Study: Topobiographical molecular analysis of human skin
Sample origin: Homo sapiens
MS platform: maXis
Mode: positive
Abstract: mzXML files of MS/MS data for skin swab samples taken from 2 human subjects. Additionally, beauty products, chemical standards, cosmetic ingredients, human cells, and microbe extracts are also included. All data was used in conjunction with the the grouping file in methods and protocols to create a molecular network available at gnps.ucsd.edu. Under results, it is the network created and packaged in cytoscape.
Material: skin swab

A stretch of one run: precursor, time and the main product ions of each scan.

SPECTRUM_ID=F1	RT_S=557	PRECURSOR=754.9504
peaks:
(754.9412 11.4%) | (703.4592 2.5%)
(687.4258 3.3%) | (677.4518 4.2%)
(671.9732 2.4%) | (671.4655 2.9%)
(670.9723 12.7%) | (670.5629 3.5%)
(670.4673 31.2%) | (669.9670 64.5%)
(669.4667 100.0%) | (669.1656 2.3%)
(666.9919 3.2%) | (260.0669 2.6%)

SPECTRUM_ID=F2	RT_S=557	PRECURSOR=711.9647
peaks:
(711.9542 68.7%) | (687.9312 9.8%)
(687.4351 22.4%) | (686.4348 18.5%)
(677.9535 8.7%) | (677.4485 9.6%)
(671.4727 7.7%) | (670.9741 15.6%)
(670.4683 49.6%) | (669.9646 74.2%)
(669.4666 100.0%) | (665.9734 7.5%)
(651.9310 10.8%) | (173.1508 7.9%)

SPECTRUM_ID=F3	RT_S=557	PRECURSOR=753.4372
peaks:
(751.4247 2.9%) | (750.9044 2.7%)
(750.0272 2.1%) | (712.4544 2.1%)
(680.9693 3.1%) | (677.4636 3.8%)
(671.9676 3.4%) | (671.4712 9.8%)
(670.9724 13.3%) | (670.4669 34.3%)
(669.9669 89.6%) | (669.8792 3.1%)
(669.4666 100.0%) | (669.3066 2.1%)

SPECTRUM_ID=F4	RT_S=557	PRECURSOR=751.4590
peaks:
(749.8982 3.1%) | (749.0171 3.2%)
(748.5151 3.8%) | (748.4011 5.0%)
(671.4698 3.2%) | (670.9723 14.1%)
(670.4692 28.2%) | (669.9670 74.8%)
(669.4655 100.0%) | (668.4935 3.2%)
(667.9976 4.5%) | (667.4868 7.2%)
(666.9836 11.8%) | (173.1527 2.8%)

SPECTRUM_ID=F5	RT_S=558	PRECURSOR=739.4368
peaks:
(737.5562 5.1%) | (737.4555 7.8%)
(737.4036 6.8%) | (736.9006 5.1%)
(702.4799 5.5%) | (699.4689 6.6%)
(698.9485 7.6%) | (671.4697 8.8%)
(670.9688 22.8%) | (670.4667 26.1%)
(669.9700 50.1%) | (669.4633 100.0%)
(664.6008 5.1%) | (157.1203 8.0%)

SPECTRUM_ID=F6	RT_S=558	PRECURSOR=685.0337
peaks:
(683.0032 15.3%) | (682.5055 19.6%)
(682.0060 75.0%) | (681.5037 100.0%)
(681.0040 28.4%) | (658.9673 9.3%)
(658.4747 7.6%) | (657.4919 8.0%)
(656.9966 9.6%) | (656.4907 14.0%)
(655.9926 18.6%) | (486.3418 4.9%)
(173.1526 7.5%) | (115.1113 6.1%)

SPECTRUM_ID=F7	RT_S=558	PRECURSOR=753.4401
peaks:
(712.9667 3.3%) | (677.9523 2.4%)
(677.4493 3.5%) | (675.4904 2.1%)
(674.9686 2.1%) | (671.9675 2.5%)
(671.4667 3.8%) | (670.9686 16.3%)
(670.4688 31.2%) | (669.9667 77.5%)
(669.4641 100.0%) | (668.9542 2.5%)
(667.4911 3.2%) | (662.4140 2.1%)

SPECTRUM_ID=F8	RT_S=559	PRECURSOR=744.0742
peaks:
(741.5306 21.6%) | (740.9291 22.6%)
(739.9240 16.2%) | (677.9355 18.9%)
(670.9695 22.3%) | (670.4695 44.3%)
(669.9647 100.0%) | (669.4657 100.0%)
(666.9887 24.7%) | (664.5034 17.9%)
(233.1823 14.9%) | (215.1623 13.5%)
(157.1198 25.7%) | (115.0744 14.9%)

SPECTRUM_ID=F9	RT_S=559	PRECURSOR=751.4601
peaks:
(749.9033 3.7%) | (749.0192 4.8%)
(748.9048 4.4%) | (748.5038 4.3%)
(748.4050 4.4%) | (671.4604 3.2%)
(670.9693 14.7%) | (670.4687 39.9%)
(670.0627 4.0%) | (669.9669 73.2%)
(669.4652 100.0%) | (667.9863 4.8%)
(667.4906 9.3%) | (666.9883 10.0%)

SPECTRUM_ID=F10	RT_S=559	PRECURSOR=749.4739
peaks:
(747.5800 3.5%) | (747.0333 5.6%)
(746.5272 8.0%) | (746.4567 3.1%)
(746.0321 8.9%) | (670.9679 4.7%)
(670.4697 33.5%) | (669.9648 83.1%)
(669.4663 100.0%) | (668.4973 2.9%)
(667.9846 5.7%) | (667.4878 9.5%)
(666.9885 21.4%) | (665.0067 3.0%)

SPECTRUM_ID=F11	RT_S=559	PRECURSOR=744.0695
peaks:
(741.5248 14.7%) | (741.4280 20.7%)
(741.0181 14.7%) | (740.9401 15.9%)
(670.9807 16.8%) | (670.4661 39.2%)
(669.9668 73.7%) | (669.4676 100.0%)
(667.4858 32.6%) | (666.9849 69.7%)
(665.0085 27.2%) | (664.5086 19.2%)
(215.1583 13.8%) | (157.1212 22.5%)

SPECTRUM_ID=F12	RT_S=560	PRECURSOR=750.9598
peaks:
(749.0089 6.8%) | (748.9100 3.3%)
(748.5080 8.6%) | (680.4681 2.5%)
(671.4705 3.8%) | (670.9692 9.3%)
(670.4694 44.4%) | (669.9679 100.0%)
(669.4658 89.5%) | (667.9830 4.2%)
(667.4852 6.1%) | (666.9882 12.3%)
(543.3962 2.2%) | (173.1520 2.8%)

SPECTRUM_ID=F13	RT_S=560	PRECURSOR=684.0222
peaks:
(682.5078 12.3%) | (682.0072 30.4%)
(681.5044 100.0%) | (681.0030 93.6%)
(680.8143 2.7%) | (680.5325 4.8%)
(680.0315 7.3%) | (658.4634 4.5%)
(656.9958 3.9%) | (656.4987 6.8%)
(655.9977 10.1%) | (356.7761 2.6%)
(327.7581 2.9%) | (173.1530 7.6%)

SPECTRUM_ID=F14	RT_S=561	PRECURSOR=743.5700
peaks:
(742.0361 17.5%) | (741.5242 20.5%)
(741.4290 19.4%) | (740.4242 20.8%)
(739.9199 21.9%) | (737.5057 17.2%)
(670.4675 37.7%) | (669.9678 79.2%)
(669.4664 100.0%) | (666.9849 45.4%)
(665.0135 19.9%) | (664.5045 22.2%)
(157.1213 21.9%) | (117.0900 18.0%)

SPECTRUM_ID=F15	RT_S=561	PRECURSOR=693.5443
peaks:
(691.0200 42.7%) | (687.4948 40.3%)
(686.0159 47.6%) | (685.5151 68.3%)
(685.0129 63.4%) | (669.4622 59.7%)
(659.4724 46.3%) | (656.9982 46.3%)
(656.5084 86.6%) | (415.2603 40.3%)
(298.7481 41.5%) | (269.7120 47.6%)
(173.1516 100.0%) | (115.1132 42.7%)

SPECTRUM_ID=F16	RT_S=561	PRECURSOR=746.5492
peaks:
(744.5596 24.4%) | (744.0539 76.3%)
(743.5562 62.3%) | (670.9608 14.8%)
(670.4683 18.4%) | (669.9680 45.4%)
(669.4639 100.0%) | (667.4866 20.9%)
(666.9819 27.0%) | (665.0035 12.0%)
(664.5081 14.4%) | (307.2627 13.1%)
(233.1773 9.7%) | (157.1201 14.4%)

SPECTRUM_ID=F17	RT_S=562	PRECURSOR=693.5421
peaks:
(687.9919 22.5%) | (686.0238 32.9%)
(685.5164 24.5%) | (685.0132 100.0%)
(669.4625 18.1%) | (655.9854 18.5%)
(298.7410 34.9%) | (289.2318 16.5%)
(269.7174 17.7%) | (233.1735 27.7%)
(231.1947 39.0%) | (173.1544 92.4%)
(117.0902 35.3%) | (115.1111 59.8%)

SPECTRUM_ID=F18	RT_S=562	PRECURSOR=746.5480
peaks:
(744.5558 72.6%) | (744.0591 85.7%)
(743.5576 100.0%) | (735.5457 13.7%)
(735.0546 14.3%) | (670.4684 28.7%)
(669.9634 67.1%) | (669.4629 73.8%)
(668.4749 16.5%) | (667.4885 31.7%)
(666.9898 36.9%) | (664.5046 19.8%)
(307.2695 13.1%) | (157.1226 16.8%)

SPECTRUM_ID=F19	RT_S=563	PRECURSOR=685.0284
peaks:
(682.5425 25.7%) | (682.0082 85.7%)
(681.5031 95.7%) | (681.0002 20.5%)
(298.7402 40.9%) | (291.2188 40.0%)
(243.1736 22.9%) | (233.1743 30.5%)
(231.1932 42.4%) | (203.1636 21.4%)
(175.1328 30.0%) | (173.1535 100.0%)
(117.0915 50.5%) | (115.1114 47.6%)

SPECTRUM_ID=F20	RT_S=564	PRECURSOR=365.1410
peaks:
(243.0988 77.3%) | (158.9632 100.0%)
(149.0194 100.0%) | (139.0472 86.4%)
(132.9911 91.0%)

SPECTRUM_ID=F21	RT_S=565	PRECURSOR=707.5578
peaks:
(705.6020 11.1%) | (705.4995 21.4%)
(704.9966 68.7%) | (704.6109 19.7%)
(704.4965 100.0%) | (703.9915 80.1%)
(669.4661 10.9%) | (365.1349 11.3%)
(308.2671 10.5%) | (307.2623 23.6%)
(280.1859 9.6%) | (227.2002 12.8%)
(173.1537 28.3%) | (115.1123 12.8%)

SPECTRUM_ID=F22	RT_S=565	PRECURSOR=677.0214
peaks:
(675.4749 83.2%) | (674.9804 58.6%)
(673.9788 28.9%) | (670.5139 17.9%)
(465.3414 31.9%) | (407.3029 22.3%)
(291.2185 20.9%) | (289.2341 20.1%)
(233.1727 24.9%) | (231.1943 47.6%)
(175.1322 32.2%) | (173.1523 100.0%)
(117.0914 35.2%) | (115.1122 58.6%)

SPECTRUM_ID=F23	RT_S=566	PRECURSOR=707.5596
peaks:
(706.0020 13.5%) | (705.4971 22.6%)
(705.0002 81.1%) | (704.4979 100.0%)
(703.9957 68.0%) | (699.5366 7.7%)
(699.0310 9.1%) | (696.4882 7.9%)
(365.1356 6.7%) | (307.2586 5.6%)
(231.1941 5.9%) | (173.1536 13.9%)
(117.0914 11.7%) | (115.1114 14.1%)

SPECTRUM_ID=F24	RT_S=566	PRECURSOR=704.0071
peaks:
(703.9967 100.0%) | (701.5310 2.7%)
(701.4919 4.5%) | (700.9958 8.2%)
(700.4911 16.0%) | (699.9896 23.8%)
(699.0215 2.8%) | (695.9888 3.0%)
(695.4778 3.7%) | (669.4670 2.7%)
(233.1758 3.0%) | (173.1534 8.5%)
(117.0905 3.3%) | (115.1116 8.9%)

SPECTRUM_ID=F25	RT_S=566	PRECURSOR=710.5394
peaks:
(708.5494 49.0%) | (708.4796 3.5%)
(708.0488 90.3%) | (707.9808 8.7%)
(707.5468 100.0%) | (707.4778 17.6%)
(706.9756 23.9%) | (706.4749 8.2%)
(699.5287 4.1%) | (699.0338 3.0%)
(231.1956 3.3%) | (173.1544 5.3%)
(117.0914 4.1%) | (115.1094 2.8%)

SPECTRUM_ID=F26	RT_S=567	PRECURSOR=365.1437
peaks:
(284.8132 80.8%) | (252.8805 80.8%)
(251.0848 73.1%) | (158.9656 76.9%)
(114.9678 100.0%)

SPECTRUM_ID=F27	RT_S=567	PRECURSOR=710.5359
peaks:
(710.5264 36.0%) | (708.5499 37.7%)
(708.4758 4.0%) | (708.0476 100.0%)
(707.9745 7.9%) | (707.5458 87.2%)
(707.4755 23.7%) | (706.9738 17.1%)
(706.4731 12.0%) | (699.0338 2.7%)
(685.0141 3.9%) | (173.1525 5.9%)
(117.0899 4.2%) | (115.1110 4.9%)

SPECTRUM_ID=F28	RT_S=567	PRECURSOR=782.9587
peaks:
(782.9544 2.7%) | (780.6504 3.8%)
(741.4706 3.0%) | (740.9772 3.8%)
(704.0029 3.6%) | (700.4889 8.6%)
(699.9853 13.3%) | (699.4889 41.7%)
(698.9866 92.8%) | (698.9070 3.7%)
(698.4844 100.0%) | (669.4559 3.5%)
(622.9037 2.6%) | (301.2186 2.8%)

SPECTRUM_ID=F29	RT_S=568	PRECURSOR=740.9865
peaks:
(739.0425 15.9%) | (738.5482 19.4%)
(717.4550 7.8%) | (716.9545 8.4%)
(706.9681 7.0%) | (699.9805 18.3%)
(699.4911 29.9%) | (698.9905 100.0%)
(698.4839 76.6%) | (697.4192 7.0%)
(669.4730 8.6%) | (327.2183 8.6%)
(231.2063 7.6%) | (108.0860 8.4%)

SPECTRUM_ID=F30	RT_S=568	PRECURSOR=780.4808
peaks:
(778.5270 4.7%) | (778.4332 4.1%)
(777.5696 3.0%) | (700.9780 2.6%)
(699.9922 13.2%) | (699.4874 30.8%)
(698.9878 85.8%) | (698.4846 100.0%)
(698.0140 2.7%) | (697.0104 10.4%)
(696.5099 13.1%) | (696.0056 11.9%)
(694.5323 3.0%) | (372.2429 2.6%)

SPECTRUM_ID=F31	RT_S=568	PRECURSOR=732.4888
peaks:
(730.0441 6.2%) | (729.5385 11.0%)
(729.4824 6.2%) | (728.4519 6.0%)
(713.4778 7.0%) | (712.9844 11.0%)
(706.4846 6.5%) | (700.4996 7.2%)
(699.9849 12.5%) | (699.4891 31.2%)
(698.9852 59.6%) | (698.4850 100.0%)
(231.1923 5.7%) | (173.1507 7.7%)

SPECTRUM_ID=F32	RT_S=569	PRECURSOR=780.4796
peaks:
(778.9460 2.1%) | (778.4240 3.4%)
(706.9519 2.5%) | (706.4599 2.2%)
(700.4906 6.2%) | (699.9913 13.3%)
(699.4898 29.7%) | (698.9876 74.3%)
(698.4860 100.0%) | (697.5053 3.0%)
(697.0103 7.9%) | (696.5060 8.5%)
(696.0070 11.9%)

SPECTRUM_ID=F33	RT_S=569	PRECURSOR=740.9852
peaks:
(740.9752 45.6%) | (738.5470 5.6%)
(737.9543 7.2%) | (717.0611 5.4%)
(716.4598 7.2%) | (715.9534 7.9%)
(706.9805 11.6%) | (706.4749 10.9%)
(700.4864 7.2%) | (699.9951 8.9%)
(699.4899 24.6%) | (698.9878 78.8%)
(698.4868 100.0%) | (117.0900 6.5%)

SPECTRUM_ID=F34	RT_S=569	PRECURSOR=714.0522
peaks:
(712.0316 21.6%) | (711.5356 52.2%)
(711.0229 97.7%) | (710.5270 100.0%)
(710.0254 62.6%) | (688.4946 11.4%)
(688.0003 7.1%) | (687.4918 8.9%)
(686.0187 13.9%) | (685.5161 17.9%)
(685.0161 19.1%) | (231.1978 12.9%)
(173.1529 8.1%) | (115.1106 10.2%)

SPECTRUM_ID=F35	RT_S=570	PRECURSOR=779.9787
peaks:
(778.4318 2.7%) | (778.0237 4.6%)
(777.9332 2.9%) | (777.4263 6.9%)
(699.9899 12.7%) | (699.4877 43.9%)
(698.9881 85.5%) | (698.4875 100.0%)
(697.9880 3.0%) | (697.5088 3.9%)
(697.0098 10.3%) | (696.5129 13.6%)
(696.0080 18.5%) | (173.1541 4.8%)

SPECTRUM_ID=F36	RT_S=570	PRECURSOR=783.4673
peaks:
(783.4590 6.6%) | (741.9641 2.3%)
(740.9644 3.8%) | (732.4839 3.0%)
(707.4714 3.4%) | (706.9824 3.0%)
(706.4752 3.4%) | (704.5076 2.4%)
(703.9947 2.8%) | (700.4874 3.8%)
(699.9913 14.5%) | (699.4877 48.7%)
(698.9882 81.0%) | (698.4855 100.0%)

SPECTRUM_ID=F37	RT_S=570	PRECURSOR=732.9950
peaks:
(732.9850 19.5%) | (731.4700 5.0%)
(731.0326 4.8%) | (730.0397 5.6%)
(713.4792 5.2%) | (712.9802 6.8%)
(700.4793 6.0%) | (699.9904 13.9%)
(699.4875 31.4%) | (698.9885 48.4%)
(698.4859 100.0%) | (689.4928 4.0%)
(475.6675 5.0%) | (108.0840 4.2%)

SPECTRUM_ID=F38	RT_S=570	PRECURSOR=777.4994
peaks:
(775.5614 4.8%) | (775.0527 10.2%)
(740.9747 3.2%) | (699.9855 9.0%)
(699.4876 30.7%) | (698.9883 57.8%)
(698.4851 100.0%) | (697.5222 3.6%)
(697.0122 9.3%) | (696.5103 18.7%)
(696.0087 21.0%) | (694.5328 3.9%)
(694.0320 5.5%) | (693.5312 10.7%)

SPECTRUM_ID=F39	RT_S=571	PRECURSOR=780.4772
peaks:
(778.4203 2.9%) | (777.9307 7.3%)
(777.5470 3.0%) | (706.9869 2.9%)
(699.9877 11.1%) | (699.4899 46.8%)
(699.2066 2.0%) | (698.9871 90.9%)
(698.4852 100.0%) | (698.0190 3.6%)
(697.0071 7.9%) | (696.5059 18.2%)
(696.0094 18.3%) | (227.2060 2.2%)

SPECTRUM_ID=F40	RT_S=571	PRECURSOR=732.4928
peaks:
(730.5592 6.4%) | (730.0385 7.3%)
(729.4845 8.6%) | (728.9741 6.8%)
(713.4800 6.1%) | (712.9742 12.3%)
(700.6887 5.0%) | (699.9934 19.1%)
(699.4891 48.4%) | (698.9890 100.0%)
(698.4849 95.6%) | (686.0253 6.4%)
(685.0135 6.2%) | (313.1772 5.4%)

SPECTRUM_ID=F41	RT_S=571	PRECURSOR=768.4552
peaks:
(768.4468 22.0%) | (766.4801 9.0%)
(765.5593 8.1%) | (764.5555 16.2%)
(706.9671 13.3%) | (699.9930 13.6%)
(699.4916 54.8%) | (698.9863 100.0%)
(698.4867 89.0%) | (693.5243 10.7%)
(406.3227 7.5%) | (291.7261 7.2%)
(215.1597 10.1%) | (160.1056 11.9%)

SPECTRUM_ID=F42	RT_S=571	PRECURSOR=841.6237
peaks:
(841.6122 78.2%) | (839.6422 26.2%)
(839.4131 11.4%) | (839.1337 77.8%)
(838.6307 100.0%) | (808.4147 9.4%)
(740.9695 11.7%) | (699.9904 20.1%)
(699.4871 13.4%) | (698.9874 36.6%)
(698.4900 22.1%) | (309.2762 14.8%)
(175.1371 8.7%) | (173.1573 11.7%)

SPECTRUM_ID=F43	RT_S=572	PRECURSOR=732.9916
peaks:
(732.9840 14.7%) | (730.5515 4.6%)
(729.5530 5.7%) | (729.4447 5.4%)
(713.9667 6.5%) | (713.4743 14.5%)
(712.9819 4.2%) | (699.9857 11.1%)
(699.4906 37.5%) | (698.9878 86.9%)
(698.4876 100.0%) | (685.5185 4.8%)
(388.7829 3.9%) | (327.7654 3.9%)

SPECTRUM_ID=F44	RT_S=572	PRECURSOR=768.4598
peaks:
(766.4738 14.1%) | (765.4084 4.8%)
(700.9975 6.4%) | (699.9868 13.7%)
(699.4893 26.8%) | (698.9875 70.6%)
(698.4829 100.0%) | (698.3839 5.2%)
(696.0025 6.2%) | (694.0202 8.3%)
(690.8198 4.6%) | (630.5692 4.8%)
(157.1179 5.2%) | (115.1114 7.6%)

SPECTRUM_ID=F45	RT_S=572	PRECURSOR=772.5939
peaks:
(769.9558 26.2%) | (769.4524 20.4%)
(768.9426 16.3%) | (700.4922 16.6%)
(699.9905 24.0%) | (699.4874 49.5%)
(698.9859 67.1%) | (698.4856 100.0%)
(696.5128 31.6%) | (696.0101 58.8%)
(695.0417 20.8%) | (694.5295 15.3%)
(694.0338 29.7%) | (693.5240 55.3%)

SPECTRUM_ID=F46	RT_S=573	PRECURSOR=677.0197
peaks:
(523.3878 6.5%) | (407.2989 7.6%)
(349.2574 10.0%) | (291.2170 17.1%)
(289.2365 11.3%) | (233.1743 22.5%)
(232.1962 6.8%) | (231.1959 43.0%)
(175.1333 23.8%) | (174.1539 15.5%)
(173.1540 100.0%) | (117.0908 21.5%)
(115.1117 27.5%) | (115.0753 8.3%)

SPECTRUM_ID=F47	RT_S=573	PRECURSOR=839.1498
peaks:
(837.0654 15.1%) | (833.1226 20.9%)
(700.0015 20.4%) | (699.4899 20.4%)
(698.9893 82.0%) | (698.4867 100.0%)
(690.9875 15.1%) | (234.1799 19.8%)
(233.1735 30.2%) | (175.1291 37.2%)
(174.1568 32.6%) | (173.1517 58.7%)
(117.0900 20.9%) | (115.1124 26.7%)

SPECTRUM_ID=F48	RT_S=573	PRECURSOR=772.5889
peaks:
(770.0376 11.6%) | (769.4413 21.0%)
(768.9431 14.9%) | (699.9774 14.6%)
(699.4854 25.0%) | (698.9860 100.0%)
(698.4850 68.4%) | (696.5035 17.2%)
(696.0035 28.8%) | (694.5369 19.8%)
(694.0336 20.5%) | (693.5251 37.7%)
(173.1532 22.9%) | (157.1215 14.9%)

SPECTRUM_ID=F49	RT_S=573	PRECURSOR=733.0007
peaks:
(730.5314 5.3%) | (730.0363 7.3%)
(728.9580 8.2%) | (713.9651 5.8%)
(712.9620 7.8%) | (699.9926 8.7%)
(699.4918 60.1%) | (699.3679 4.9%)
(698.9870 90.3%) | (698.4869 100.0%)
(685.0192 4.9%) | (292.3075 4.4%)
(269.7189 8.0%) | (269.2462 5.1%)

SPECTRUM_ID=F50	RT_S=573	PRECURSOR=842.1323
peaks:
(840.6219 18.7%) | (840.1398 22.5%)
(839.6369 72.7%) | (839.1420 100.0%)
(838.6332 100.0%) | (699.4869 14.4%)
(698.9883 18.2%) | (698.4823 24.5%)
(233.1727 12.2%) | (175.1341 11.5%)
(174.1532 12.2%) | (173.1526 40.7%)
(117.0906 18.2%) | (115.1119 24.7%)

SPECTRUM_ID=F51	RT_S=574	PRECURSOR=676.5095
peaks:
(676.5021 7.7%) | (465.3378 6.7%)
(407.3006 9.4%) | (349.2571 12.2%)
(291.2162 16.3%) | (289.2372 20.0%)
(233.1739 24.2%) | (232.1937 7.1%)
(231.1958 44.9%) | (175.1330 25.9%)
(174.1548 10.3%) | (173.1539 100.0%)
(117.0910 25.4%) | (115.1120 20.9%)

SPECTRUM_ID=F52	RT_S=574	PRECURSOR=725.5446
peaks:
(723.5554 32.3%) | (723.0532 87.0%)
(722.5522 100.0%) | (717.0239 8.0%)
(716.5183 5.1%) | (714.5425 12.5%)
(714.0368 8.6%) | (698.9844 6.1%)
(698.4911 10.2%) | (233.1766 5.8%)
(231.1937 7.6%) | (173.1522 12.7%)
(117.0908 6.1%) | (115.1128 10.1%)

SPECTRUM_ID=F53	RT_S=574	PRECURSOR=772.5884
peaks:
(772.5795 75.6%) | (770.5497 17.6%)
(770.0531 34.3%) | (699.9924 17.9%)
(699.4832 39.7%) | (698.9886 73.7%)
(698.4921 100.0%) | (697.0179 14.9%)
(696.5105 32.1%) | (696.0098 61.9%)
(694.0302 35.9%) | (693.5292 67.2%)
(157.1215 24.1%) | (117.0901 15.3%)

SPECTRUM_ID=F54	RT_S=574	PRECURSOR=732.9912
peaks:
(731.0457 6.9%) | (729.0038 8.3%)
(713.4794 5.5%) | (712.9819 13.6%)
(700.4928 6.7%) | (699.9873 16.7%)
(699.4887 24.0%) | (698.9869 100.0%)
(698.4889 98.8%) | (640.4379 4.7%)
(630.6743 4.9%) | (588.4658 5.7%)
(446.8746 5.1%) | (261.7238 4.9%)

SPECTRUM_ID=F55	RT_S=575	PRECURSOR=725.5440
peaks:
(723.5532 27.6%) | (723.0537 100.0%)
(722.5517 80.7%) | (715.0444 2.6%)
(714.5388 2.4%) | (714.0378 3.8%)
(698.9833 2.9%) | (289.2333 2.7%)
(233.1731 3.4%) | (231.1953 4.4%)
(175.1311 2.4%) | (173.1526 11.0%)
(117.0909 7.8%) | (115.1112 6.0%)

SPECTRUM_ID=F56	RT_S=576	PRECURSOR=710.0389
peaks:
(708.4814 4.8%) | (708.0499 89.6%)
(707.9763 11.1%) | (707.5474 100.0%)
(707.4771 28.0%) | (706.9777 32.3%)
(706.4753 30.3%) | (699.5225 4.6%)
(231.1930 3.2%) | (174.1548 3.3%)
(173.1529 8.6%) | (159.1375 3.3%)
(117.0900 8.3%) | (115.1128 3.9%)

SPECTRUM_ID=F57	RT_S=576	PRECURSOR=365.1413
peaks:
(320.8589 100.0%) | (158.9682 70.4%)
(156.9442 70.4%) | (129.9818 88.8%)
(107.9621 70.4%)

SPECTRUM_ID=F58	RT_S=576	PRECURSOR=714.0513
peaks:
(711.5262 52.1%) | (711.0297 100.0%)
(710.5264 91.1%) | (710.0278 44.2%)
(298.7360 36.8%) | (291.2153 23.2%)
(290.2498 28.4%) | (289.2382 27.4%)
(269.7192 35.8%) | (233.1745 51.1%)
(231.1953 45.8%) | (174.1572 28.4%)
(173.1529 96.9%) | (117.0916 41.1%)

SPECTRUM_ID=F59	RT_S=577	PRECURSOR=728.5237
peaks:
(726.5338 14.7%) | (726.0334 46.2%)
(725.5323 100.0%) | (725.0293 62.9%)
(724.5621 2.5%) | (698.9866 2.4%)
(698.4888 2.4%) | (272.1924 2.1%)
(231.1984 2.2%) | (173.1534 6.0%)
(117.0925 2.2%) | (115.1099 2.7%)

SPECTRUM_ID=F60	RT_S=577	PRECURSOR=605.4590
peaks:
(603.7877 52.6%) | (603.4387 47.4%)
(600.7673 42.1%) | (600.1051 45.3%)
(599.7698 74.8%) | (598.9489 63.2%)
(598.4580 73.7%) | (598.1194 100.0%)
(361.9356 43.1%) | (269.7192 52.6%)
(255.1595 50.5%) | (243.1764 37.9%)
(173.1529 62.1%) | (117.0895 63.2%)

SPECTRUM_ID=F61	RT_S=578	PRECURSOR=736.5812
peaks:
(734.5204 44.4%) | (734.0233 60.5%)
(733.5166 100.0%) | (733.0206 81.5%)
(728.5572 22.4%) | (725.5038 26.8%)
(699.4920 16.1%) | (698.4818 22.0%)
(283.2617 19.0%) | (233.1803 18.0%)
(227.1987 55.6%) | (173.1514 32.2%)
(117.0894 19.5%) | (115.1088 17.1%)

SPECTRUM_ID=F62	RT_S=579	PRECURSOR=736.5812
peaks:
(735.0194 24.4%) | (734.5190 38.4%)
(734.0181 84.2%) | (733.5172 100.0%)
(733.0153 70.2%) | (728.0426 8.7%)
(724.5032 11.1%) | (698.9930 11.3%)
(309.2750 8.7%) | (291.2159 11.8%)
(231.1961 16.7%) | (175.1333 11.1%)
(173.1524 18.7%) | (115.1113 12.2%)

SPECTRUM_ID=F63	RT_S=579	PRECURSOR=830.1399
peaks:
(728.0038 50.4%) | (443.8430 34.9%)
(414.8251 38.5%) | (385.7959 35.8%)
(367.2692 36.7%) | (298.7429 48.6%)
(289.2370 56.0%) | (269.7164 37.6%)
(255.1619 34.9%) | (231.1924 48.6%)
(173.1539 100.0%) | (117.0890 66.1%)
(116.1131 41.3%) | (115.1121 56.9%)

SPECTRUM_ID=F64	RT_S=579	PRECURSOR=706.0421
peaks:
(704.4970 80.0%) | (704.0001 100.0%)
(699.0309 19.6%) | (465.3382 22.9%)
(407.3011 15.4%) | (349.2583 18.2%)
(291.2118 17.9%) | (289.2351 25.0%)
(233.1714 23.6%) | (231.1953 47.1%)
(175.1329 27.1%) | (173.1539 66.1%)
(117.0920 27.9%) | (115.1133 17.1%)

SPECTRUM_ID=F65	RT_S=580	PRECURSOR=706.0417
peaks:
(706.0368 18.4%) | (704.4965 44.7%)
(703.9963 56.9%) | (465.3419 19.4%)
(365.1296 26.0%) | (291.2169 21.4%)
(289.2332 30.9%) | (233.1753 44.7%)
(232.1983 31.6%) | (231.1946 51.3%)
(175.1296 31.9%) | (173.1532 100.0%)
(117.0893 29.6%) | (115.1109 33.5%)

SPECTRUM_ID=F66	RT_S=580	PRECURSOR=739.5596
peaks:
(737.5679 61.8%) | (737.4911 4.5%)
(737.0693 100.0%) | (737.0022 8.6%)
(736.5694 98.5%) | (736.4966 21.8%)
(735.9984 22.3%) | (735.4940 10.3%)
(728.5489 3.1%) | (728.0562 7.0%)
(231.1926 5.5%) | (173.1546 7.1%)
(117.0904 7.2%) | (115.1121 5.9%)

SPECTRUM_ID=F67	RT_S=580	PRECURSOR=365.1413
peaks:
(365.1361 100.0%) | (243.1002 6.3%)
(184.8855 5.5%) | (163.0728 8.0%)
(158.9640 6.9%) | (141.1108 5.2%)
(112.0848 5.2%)

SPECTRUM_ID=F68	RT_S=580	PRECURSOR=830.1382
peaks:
(828.5917 42.3%) | (728.5146 44.3%)
(727.5070 37.1%) | (539.9122 38.1%)
(414.8148 41.2%) | (356.7831 55.7%)
(347.2741 37.1%) | (289.2381 51.6%)
(269.7133 55.7%) | (231.1947 86.6%)
(175.1352 48.4%) | (173.1522 100.0%)
(117.0915 80.4%) | (115.1115 54.7%)

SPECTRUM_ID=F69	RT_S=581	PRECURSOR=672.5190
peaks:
(670.9542 36.4%) | (670.4658 58.8%)
(669.9638 87.0%) | (669.4620 100.0%)
(669.0006 30.6%) | (327.7666 30.6%)
(281.2412 40.0%) | (269.7235 67.0%)
(231.2015 44.7%) | (175.1352 34.1%)
(174.1569 48.2%) | (173.1521 31.7%)
(117.0909 44.7%) | (115.1136 67.0%)

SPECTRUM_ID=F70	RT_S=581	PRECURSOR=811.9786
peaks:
(810.1177 8.2%) | (809.6116 7.9%)
(729.5187 3.6%) | (729.0156 16.9%)
(728.5096 43.2%) | (728.3333 2.4%)
(728.2537 3.5%) | (728.0090 100.0%)
(727.7419 3.1%) | (727.5084 82.5%)
(726.5151 2.9%) | (205.0839 2.2%)
(189.1514 2.3%) | (173.1501 4.9%)

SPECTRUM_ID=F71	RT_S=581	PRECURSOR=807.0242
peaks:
(804.5851 7.2%) | (804.0804 6.4%)
(729.0158 13.0%) | (728.5109 25.5%)
(728.0109 87.4%) | (727.5085 100.0%)
(726.5294 13.2%) | (726.0331 20.4%)
(725.5300 20.9%) | (725.0311 39.8%)
(723.5539 7.8%) | (723.0508 14.3%)
(722.5511 12.3%) | (233.1763 5.4%)

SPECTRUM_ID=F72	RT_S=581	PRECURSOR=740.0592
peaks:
(740.0489 20.8%) | (738.0737 21.5%)
(737.5715 52.2%) | (737.4943 4.3%)
(737.0695 100.0%) | (737.0009 15.8%)
(736.5686 63.5%) | (736.4980 15.7%)
(735.9935 12.7%) | (714.5409 3.5%)
(714.0404 3.4%) | (231.1941 4.6%)
(173.1544 5.6%) | (115.1117 4.6%)

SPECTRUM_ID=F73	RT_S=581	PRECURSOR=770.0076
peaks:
(768.0783 7.0%) | (767.5646 8.9%)
(744.9793 7.9%) | (743.4908 9.8%)
(735.9899 10.0%) | (729.5206 12.6%)
(729.0190 13.5%) | (728.5070 26.6%)
(728.3529 8.9%) | (728.0086 100.0%)
(727.5086 89.0%) | (726.7357 7.2%)
(259.0620 6.3%) | (173.1508 6.5%)

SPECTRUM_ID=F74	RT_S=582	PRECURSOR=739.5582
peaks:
(738.0046 3.7%) | (737.5702 40.0%)
(737.5021 6.2%) | (737.0682 94.2%)
(736.9948 15.5%) | (736.5676 100.0%)
(736.4983 29.4%) | (735.9953 27.9%)
(735.4957 15.6%) | (728.0563 3.8%)
(714.5379 5.7%) | (175.1327 4.3%)
(173.1530 6.3%) | (115.1110 5.3%)

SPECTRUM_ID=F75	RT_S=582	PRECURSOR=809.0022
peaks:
(806.9548 4.7%) | (806.4531 3.0%)
(729.5081 4.9%) | (729.0104 17.4%)
(728.5087 38.7%) | (728.0074 70.0%)
(727.5062 100.0%) | (726.5386 4.6%)
(726.0304 14.3%) | (725.5323 21.7%)
(725.0303 24.3%) | (723.5550 4.4%)
(387.2721 2.5%) | (173.1521 3.9%)

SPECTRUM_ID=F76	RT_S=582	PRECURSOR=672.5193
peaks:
(669.9647 60.0%) | (669.4630 100.0%)
(666.1491 31.2%) | (534.4146 41.2%)
(454.7764 30.0%) | (395.3015 30.0%)
(327.7580 37.5%) | (298.7469 28.7%)
(250.2002 31.2%) | (232.2020 32.5%)
(231.1906 42.5%) | (203.1579 28.7%)
(121.1038 37.5%) | (115.1124 47.5%)

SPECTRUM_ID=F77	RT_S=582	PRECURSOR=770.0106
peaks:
(768.0614 8.7%) | (766.5649 8.7%)
(744.4806 12.1%) | (744.0089 10.6%)
(729.0218 13.6%) | (728.5116 29.2%)
(728.2634 6.4%) | (728.0095 65.3%)
(727.5065 100.0%) | (714.5610 7.9%)
(659.9188 6.4%) | (259.0863 6.2%)
(191.0165 6.2%) | (173.1569 6.4%)

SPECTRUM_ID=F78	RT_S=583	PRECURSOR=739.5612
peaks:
(737.5688 34.7%) | (737.4984 7.6%)
(737.0699 100.0%) | (736.9991 11.6%)
(736.5668 83.0%) | (736.4960 18.0%)
(735.9949 15.7%) | (735.4926 10.7%)
(714.5421 4.6%) | (714.0433 2.2%)
(175.1342 2.2%) | (173.1528 5.5%)
(117.0898 5.3%) | (115.1113 4.9%)

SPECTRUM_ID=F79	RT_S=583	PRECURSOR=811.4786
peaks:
(809.6102 3.6%) | (808.4598 3.3%)
(735.9915 2.1%) | (729.5161 4.2%)
(729.0137 13.8%) | (728.5106 40.0%)
(728.1150 2.3%) | (728.0090 97.5%)
(727.9128 2.6%) | (727.5078 100.0%)
(727.3437 2.2%) | (726.5308 2.3%)
(726.0301 4.6%)

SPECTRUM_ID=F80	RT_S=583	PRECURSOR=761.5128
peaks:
(761.5020 40.5%) | (759.5688 8.9%)
(759.0586 10.5%) | (758.5602 7.6%)
(758.0822 6.5%) | (742.4988 6.7%)
(741.9946 8.5%) | (730.0084 6.7%)
(729.0948 6.5%) | (729.0228 7.8%)
(728.5098 61.5%) | (728.0073 100.0%)
(727.5049 94.7%) | (727.3726 6.2%)

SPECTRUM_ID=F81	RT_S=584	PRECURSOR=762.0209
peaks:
(759.5635 8.0%) | (758.5477 7.4%)
(742.9964 9.2%) | (742.5005 7.8%)
(741.9971 6.0%) | (729.5108 13.0%)
(729.0117 13.8%) | (728.5104 37.9%)
(728.0082 93.6%) | (727.5074 100.0%)
(356.7834 6.2%) | (343.6907 5.6%)
(231.1976 5.6%) | (172.0614 5.4%)

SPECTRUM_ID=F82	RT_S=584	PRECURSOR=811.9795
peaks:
(810.1214 4.3%) | (809.5996 3.2%)
(735.9991 2.8%) | (735.4946 4.2%)
(729.5178 3.5%) | (729.0120 17.1%)
(728.5960 2.7%) | (728.5088 44.9%)
(728.0082 100.0%) | (727.9039 2.1%)
(727.5068 86.3%) | (727.3506 2.6%)
(726.5420 5.1%) | (725.5563 2.1%)

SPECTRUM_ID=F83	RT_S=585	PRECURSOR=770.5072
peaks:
(770.4977 59.1%) | (768.0692 9.4%)
(745.9664 8.4%) | (745.4705 19.5%)
(744.9933 15.2%) | (744.4865 7.9%)
(735.9982 17.8%) | (735.4849 14.5%)
(729.5259 9.1%) | (729.0128 33.3%)
(728.5103 25.4%) | (728.0068 81.5%)
(727.5092 100.0%) | (260.0570 8.9%)

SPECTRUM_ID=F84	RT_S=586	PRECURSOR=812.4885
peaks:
(812.4858 9.3%) | (809.6122 3.6%)
(740.0101 2.7%) | (736.4966 2.8%)
(735.9992 10.0%) | (735.4994 3.7%)
(733.0126 2.7%) | (729.5122 8.7%)
(729.0131 17.7%) | (728.5111 46.3%)
(728.0092 87.5%) | (727.9053 4.1%)
(727.5074 100.0%) | (727.0182 3.4%)

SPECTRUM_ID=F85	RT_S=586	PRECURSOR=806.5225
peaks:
(804.5798 15.0%) | (804.0745 9.0%)
(803.9971 6.6%) | (729.0125 16.3%)
(728.5109 33.3%) | (728.0090 78.5%)
(727.5067 100.0%) | (726.5295 9.7%)
(726.0343 20.2%) | (725.5323 37.1%)
(725.0272 41.6%) | (723.5526 7.9%)
(723.0502 21.5%) | (722.5523 21.2%)

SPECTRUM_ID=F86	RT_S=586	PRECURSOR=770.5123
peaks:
(767.5603 5.8%) | (767.0812 6.4%)
(745.4849 5.5%) | (744.4749 9.8%)
(736.4957 7.7%) | (735.9979 5.6%)
(735.4907 9.6%) | (729.5141 5.8%)
(729.0098 10.3%) | (728.5082 47.0%)
(728.0087 66.4%) | (727.5076 100.0%)
(495.4510 4.9%) | (340.9320 4.9%)

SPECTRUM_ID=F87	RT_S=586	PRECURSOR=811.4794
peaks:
(811.4766 2.8%) | (808.9584 2.9%)
(738.9959 2.5%) | (733.0143 3.1%)
(730.0223 2.8%) | (729.5164 6.8%)
(729.0105 14.9%) | (728.5114 27.6%)
(728.0085 79.6%) | (727.6595 2.5%)
(727.5079 100.0%) | (727.0481 2.5%)
(726.0300 5.2%) | (725.5312 4.4%)

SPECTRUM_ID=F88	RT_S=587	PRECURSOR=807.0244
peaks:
(804.5820 5.5%) | (804.0728 8.9%)
(729.0123 14.1%) | (728.5121 24.8%)
(728.0091 75.0%) | (727.5081 100.0%)
(726.5324 9.0%) | (726.0336 16.2%)
(725.5317 24.8%) | (725.0314 34.4%)
(723.5592 7.1%) | (723.0518 11.9%)
(722.5526 19.0%) | (173.1526 6.2%)

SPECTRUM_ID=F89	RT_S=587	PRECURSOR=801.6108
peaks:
(799.5718 18.9%) | (799.4679 23.5%)
(798.4685 18.5%) | (729.0050 16.1%)
(728.5107 31.3%) | (728.0056 60.9%)
(727.5057 58.0%) | (725.5295 41.2%)
(725.0253 100.0%) | (723.5552 34.2%)
(723.0521 57.6%) | (722.5544 64.2%)
(175.1306 14.4%) | (157.1188 16.5%)

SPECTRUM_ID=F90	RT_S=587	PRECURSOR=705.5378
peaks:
(465.3432 16.5%) | (407.2996 17.8%)
(349.2591 12.1%) | (291.2154 25.9%)
(289.2389 18.9%) | (233.1735 31.9%)
(231.1943 71.4%) | (175.1321 25.0%)
(174.1569 20.2%) | (173.1531 100.0%)
(117.0898 34.9%) | (115.1100 40.6%)
(115.0753 11.0%) | (101.0960 11.6%)

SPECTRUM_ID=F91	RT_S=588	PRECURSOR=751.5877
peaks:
(750.0446 37.4%) | (749.3438 41.8%)
(749.0370 41.8%) | (748.5999 38.4%)
(748.0517 42.9%) | (743.0670 61.6%)
(727.5140 33.0%) | (369.2514 37.4%)
(233.1744 39.6%) | (231.1975 48.3%)
(174.1532 36.3%) | (173.1523 100.0%)
(117.0912 41.8%) | (115.1132 62.6%)
